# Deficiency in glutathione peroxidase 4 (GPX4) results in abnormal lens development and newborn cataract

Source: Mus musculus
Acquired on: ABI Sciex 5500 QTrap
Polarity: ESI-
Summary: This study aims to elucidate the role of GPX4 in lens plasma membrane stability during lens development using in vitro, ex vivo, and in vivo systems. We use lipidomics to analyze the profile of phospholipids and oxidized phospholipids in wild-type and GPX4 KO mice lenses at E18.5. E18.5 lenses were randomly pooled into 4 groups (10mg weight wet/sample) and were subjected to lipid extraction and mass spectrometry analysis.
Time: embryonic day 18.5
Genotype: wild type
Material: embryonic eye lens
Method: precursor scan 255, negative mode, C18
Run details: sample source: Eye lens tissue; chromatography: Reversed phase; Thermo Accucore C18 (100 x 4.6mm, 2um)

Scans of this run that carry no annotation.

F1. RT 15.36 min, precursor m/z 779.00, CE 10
- 255.22 100
- 719.37 45
- 256.22 36
- 718.38 32
- 480.25 24
- 698.88 21
- 718.91 20
- 595.07 18
- 778.86 17
- 481.25 16
- 614.88 16
- 427.04 14
- 494.92 14
- 554.93 14
- 337.08 14
- 381.10 13
- 445.01 13
- 474.88 13
- 327.05 12
- 398.93 12
- 464.89 12
- 486.99 11
- 350.95 10
- 598.91 10
- 339.08 10
- 352.97 10
- 758.97 9
- 443.00 9
- 590.85 9
- 333.01 8
- 420.97 8
- 468.89 8
- 484.96 8
- 534.97 8
- 779.04 8
- 331.40 8

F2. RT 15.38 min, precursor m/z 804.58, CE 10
- 744.38 100
- 281.23 40
- 480.23 34
- 506.19 28
- 255.21 22
- 804.97 11
- 255.47 10
- 426.99 7
- 494.99 6
- 488.24 5
- 684.86 5
- 117.08 4
- 558.89 4
- 744.84 4
- 745.20 4

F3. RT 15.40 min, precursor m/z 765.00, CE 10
- 764.97 100
- 560.89 61
- 704.95 43
- 358.93 35
- 664.81 31
- 587.93 29
- 604.86 29
- 744.95 29
- 374.86 27
- 456.91 27
- 558.88 27
- 540.88 25
- 582.90 24
- 593.14 24
- 621.10 24
- 718.42 24
- 719.32 24
- 479.02 22
- 480.89 22
- 492.94 22
- 506.88 22
- 346.91 16
- 477.02 16
- 488.99 16
- 538.89 16
- 335.01 14
- 463.03 14
- 484.99 14
- 684.84 14
- 304.98 12
- 316.98 12
- 390.91 12
- 414.92 12
- 464.88 12
- 466.24 12
- 472.88 12

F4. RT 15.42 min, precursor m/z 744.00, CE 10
- 281.24 100
- 743.95 97
- 255.22 64
- 703.88 42
- 579.97 41
- 663.94 41
- 480.26 40
- 559.93 35
- 623.89 31
- 557.91 31
- 683.93 30
- 479.90 29
- 643.94 29
- 539.99 28
- 475.96 27
- 723.86 26
- 599.90 24
- 443.97 24
- 459.93 24
- 604.01 24
- 506.20 22
- 619.90 22
- 445.91 20
- 349.95 19
- 439.90 19
- 345.94 18
- 393.90 18
- 563.92 18
- 316.94 17
- 565.87 17
- 363.03 16
- 432.16 16
- 543.94 16
- 388.98 15
- 570.91 15
- 309.24 14

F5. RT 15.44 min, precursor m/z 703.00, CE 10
- 702.88 100
- 662.89 50
- 514.94 46
- 374.96 42
- 642.90 39
- 622.88 35
- 454.95 31
- 602.93 29
- 496.94 29
- 498.96 29
- 518.92 28
- 578.94 28
- 582.91 27
- 478.96 26
- 516.90 26
- 458.99 24
- 682.81 24
- 414.94 23
- 488.92 23
- 562.93 23
- 520.94 22
- 494.85 21
- 377.00 20
- 450.96 20
- 362.25 20
- 438.95 20
- 413.04 18
- 538.91 18
- 390.94 18
- 552.92 18
- 484.93 17
- 530.00 17
- 522.92 15
- 320.93 15
- 346.96 15
- 394.97 15

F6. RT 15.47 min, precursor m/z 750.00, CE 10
- 749.89 100
- 729.93 49
- 689.91 38
- 709.88 36
- 649.96 33
- 669.86 29
- 565.91 25
- 585.89 24
- 505.95 24
- 690.35 22
- 609.92 22
- 331.22 21
- 629.90 21
- 503.96 21
- 537.86 19
- 523.95 19
- 445.93 19
- 452.19 18
- 390.01 17
- 545.90 16
- 703.59 15
- 645.95 15
- 605.93 15
- 371.11 14
- 227.29 14
- 464.25 13
- 493.96 13
- 625.89 13
- 589.87 13
- 485.93 13
- 515.95 13
- 525.99 13
- 563.90 13
- 621.89 13
- 750.26 13
- 449.93 12

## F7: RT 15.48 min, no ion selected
- 778.95 100
- 806.23 93
- 791.20 53
- 745.04 42
- 718.10 40
- 320.94 25
- 359.00 18
- 684.20 16
- 404.17 14
- 390.69 12
- 430.00 9
- 751.08 8
- 302.42 8
- 363.54 7
- 597.25 7
- 395.40 5
- 424.18 5
- 654.00 5
- 466.00 5
- 351.57 4
- 354.83 4
- 383.17 4
- 489.00 4
- 702.75 4
- 314.75 3
- 455.25 3
- 617.25 3
- 338.89 3

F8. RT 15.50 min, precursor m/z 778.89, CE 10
- 255.21 100
- 718.37 61
- 778.94 37
- 480.19 33
- 758.88 30
- 594.89 17
- 610.78 12
- 412.92 11
- 402.90 11
- 574.92 11
- 678.87 10
- 255.81 7
- 504.99 6
- 738.91 6
- 529.90 6
- 558.99 6
- 719.37 6
- 450.94 5
- 638.82 5
- 690.88 5
- 391.16 5
- 432.87 5
- 384.92 4
- 481.21 4
- 494.90 4
- 498.99 4
- 614.85 4
- 227.28 4
- 480.37 4
- 480.58 3
- 528.91 3
- 618.95 3

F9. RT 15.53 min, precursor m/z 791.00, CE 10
- 492.27 100
- 731.43 85
- 730.40 75
- 790.81 52
- 255.26 51
- 493.24 45
- 630.82 41
- 403.33 40
- 546.93 33
- 584.95 33
- 378.91 32
- 730.81 32
- 710.89 27
- 690.84 23
- 474.25 22
- 770.89 20
- 466.24 19
- 566.89 18
- 377.04 16
- 458.95 15
- 582.98 15
- 441.00 14
- 303.04 13
- 538.91 13
- 456.96 12
- 370.97 11
- 374.97 11
- 423.06 11
- 482.90 11
- 583.89 11
- 586.90 11
- 606.81 11
- 622.80 11
- 306.99 9
- 412.07 9
- 460.92 9

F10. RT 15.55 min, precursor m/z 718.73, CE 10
- 255.21 100
- 718.89 70
- 698.84 39
- 414.90 35
- 638.83 32
- 514.89 31
- 494.87 30
- 532.85 30
- 507.07 28
- 474.94 28
- 392.96 27
- 418.93 26
- 718.46 25
- 529.00 24
- 658.87 24
- 452.92 23
- 492.92 23
- 455.01 22
- 444.97 21
- 484.95 19
- 598.86 19
- 570.97 18
- 678.91 17
- 422.93 15
- 477.01 15
- 325.00 15
- 450.97 15
- 554.93 15
- 530.95 14
- 317.09 14
- 519.00 14
- 700.89 14
- 396.94 13
- 572.90 13
- 405.06 12
- 512.91 12

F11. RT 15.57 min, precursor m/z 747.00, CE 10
- 746.88 100
- 542.87 41
- 482.90 30
- 726.92 28
- 646.87 25
- 559.04 23
- 686.85 23
- 666.86 22
- 439.00 21
- 562.85 20
- 440.90 20
- 502.89 19
- 358.99 16
- 308.93 16
- 687.47 16
- 454.98 15
- 462.90 15
- 466.92 15
- 500.92 15
- 422.91 14
- 511.16 14
- 318.90 13
- 564.91 13
- 392.89 13
- 407.00 13
- 540.89 12
- 414.93 11
- 498.90 11
- 546.95 11
- 557.12 11
- 586.90 11
- 432.90 11
- 494.96 11
- 600.87 11
- 303.01 11
- 520.90 11

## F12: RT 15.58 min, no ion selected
- 806.30 100
- 779.09 84
- 790.83 37
- 745.20 37
- 718.68 30
- 765.00 23
- 358.25 22
- 397.92 15
- 387.20 9
- 768.58 9
- 436.00 9
- 833.33 9
- 376.79 8
- 340.91 8
- 663.00 8
- 671.00 8
- 313.00 6
- 321.26 5
- 564.85 5
- 382.83 5
- 479.40 5
- 510.29 5
- 419.14 5
- 730.06 5
